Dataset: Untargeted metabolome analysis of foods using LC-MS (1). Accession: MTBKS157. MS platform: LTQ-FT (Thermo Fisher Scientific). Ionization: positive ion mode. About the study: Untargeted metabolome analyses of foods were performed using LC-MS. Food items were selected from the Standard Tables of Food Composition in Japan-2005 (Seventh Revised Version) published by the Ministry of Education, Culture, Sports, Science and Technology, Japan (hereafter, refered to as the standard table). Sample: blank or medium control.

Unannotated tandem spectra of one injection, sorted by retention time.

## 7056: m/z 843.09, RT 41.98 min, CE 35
797.21 31
814.87 10
824.64 100
843.47 27

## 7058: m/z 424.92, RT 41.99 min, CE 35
173.16 7
196.15 8
197.09 6
233.32 16
234.30 6
243.08 8
261.08 4
274.57 7
277.40 6
283.12 26
299.34 5
311.42 5
331.00 28
364.36 9
367.11 6
379.26 7
389.22 22
396.62 16
406.55 23
407.45 100
409.13 14
414.86 4

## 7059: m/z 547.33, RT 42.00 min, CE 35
161.26 20
176.94 27
221.31 76
262.73 19
264.62 15
265.37 64
291.35 12
309.08 60
366.98 31
397.04 19
440.92 26
453.48 60
459.29 46
502.19 47
503.41 93
505.62 17
512.66 26
528.76 26
529.45 100
530.25 21
535.15 39
539.20 49

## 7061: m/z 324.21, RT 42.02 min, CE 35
268.15 100

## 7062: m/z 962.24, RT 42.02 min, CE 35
385.04 19
809.78 100
871.45 54
943.88 32

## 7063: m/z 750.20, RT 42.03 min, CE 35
386.23 14
594.60 100
691.44 24
703.73 15

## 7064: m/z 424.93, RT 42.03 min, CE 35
203.21 6
229.34 25
257.18 15
259.50 18
314.52 32
327.21 19
334.93 9
341.04 9
349.21 16
353.87 15
355.46 11
361.40 6
363.37 6
365.24 14
379.18 25
381.50 25
396.38 29
405.82 14
407.26 100
407.90 15
409.54 9
416.61 19

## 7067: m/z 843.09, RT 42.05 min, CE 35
600.97 67
719.01 45
797.18 22
799.21 22
819.65 100
824.95 93

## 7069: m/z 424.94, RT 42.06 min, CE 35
190.95 100
331.69 71

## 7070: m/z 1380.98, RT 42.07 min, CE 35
1160.82 100

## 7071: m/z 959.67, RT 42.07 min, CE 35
835.70 55
898.83 47
901.04 100
915.97 53
918.16 78
940.89 19
941.87 37

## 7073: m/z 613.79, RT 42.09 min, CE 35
177.29 12
219.07 24
246.59 10
266.05 12
309.76 7
381.18 21
415.40 51
517.09 17
524.97 9
540.59 21
556.16 17
563.80 33
567.15 6
567.80 13
577.97 100
581.05 29
596.35 29
597.30 18

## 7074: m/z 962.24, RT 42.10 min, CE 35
657.22 100
919.98 33

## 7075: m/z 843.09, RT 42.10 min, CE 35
256.28 8
648.93 32
792.11 65
807.07 26
810.70 57
811.74 23
824.48 14
825.29 15
831.32 100

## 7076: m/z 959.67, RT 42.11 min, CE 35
481.98 65
917.86 100

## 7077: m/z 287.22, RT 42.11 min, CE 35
111.22 4
124.80 5
143.80 4
160.73 4
169.07 3
171.26 5
175.10 6
187.17 6
192.07 7
212.98 4
217.08 6
224.26 4
225.09 27
238.36 8
241.27 10
242.31 6
242.98 4
246.07 12
251.15 15
260.68 4
263.99 5
269.18 100

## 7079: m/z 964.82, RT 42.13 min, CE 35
821.02 100
905.42 93
930.92 99
944.99 43

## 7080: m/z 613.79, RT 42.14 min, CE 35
265.09 47
309.23 13
339.21 10
396.86 17
485.16 25
497.89 30
501.97 7
512.42 19
527.26 25
528.03 28
569.30 14
575.71 23
577.41 11
586.97 18
595.50 100
596.41 25
597.40 28
602.98 51

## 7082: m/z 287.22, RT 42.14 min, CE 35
147.25 6
166.43 9
175.08 4
185.20 5
187.16 7
199.07 11
203.19 5
206.85 7
211.17 20
222.86 13
225.01 34
229.18 7
237.25 3
241.22 4
243.18 9
246.03 8
251.06 9
265.97 4
269.09 100
270.22 7
278.26 4

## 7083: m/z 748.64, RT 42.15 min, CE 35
484.37 100
637.88 46
655.94 14
701.56 16
702.17 28
704.83 13
707.96 20
708.72 47
718.00 25
729.63 12
748.62 34

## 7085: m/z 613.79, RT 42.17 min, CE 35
238.09 73
274.52 57
498.88 100
569.20 62

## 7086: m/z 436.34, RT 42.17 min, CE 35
235.44 4
278.81 4
285.08 4
382.97 7
391.07 100
400.04 8
401.30 3
412.42 6
415.78 20
418.22 11
419.39 9
427.69 8

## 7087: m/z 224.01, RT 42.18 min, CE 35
179.86 3
182.95 100
200.99 6
206.05 7
207.11 14
208.05 3

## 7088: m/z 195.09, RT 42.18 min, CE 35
79.32 5
89.02 12
133.09 12
133.85 5
137.95 100
151.15 23
151.91 5
153.16 8
154.00 47
176.99 33
178.09 23

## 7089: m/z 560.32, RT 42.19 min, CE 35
385.56 29
386.20 36
459.73 54
479.34 23
501.60 11
522.48 27
523.78 100
524.72 75
534.80 32
537.61 15
541.26 74
542.00 17
543.27 60

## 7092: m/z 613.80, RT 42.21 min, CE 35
184.66 44
200.01 80
304.98 48
451.04 42
516.97 100
528.22 45
577.82 49

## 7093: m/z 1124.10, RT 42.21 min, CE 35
813.74 60
874.90 100
945.64 36
969.37 71
978.18 63

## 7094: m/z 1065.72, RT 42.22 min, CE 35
1018.57 17
1047.70 38
1065.61 100

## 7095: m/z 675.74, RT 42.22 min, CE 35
224.03 6
351.37 55
382.62 11
439.62 34
538.89 15
570.87 23
632.77 100
657.22 66
657.96 49
675.55 39

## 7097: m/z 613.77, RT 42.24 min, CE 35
268.34 15
313.43 57
595.07 100
611.12 25
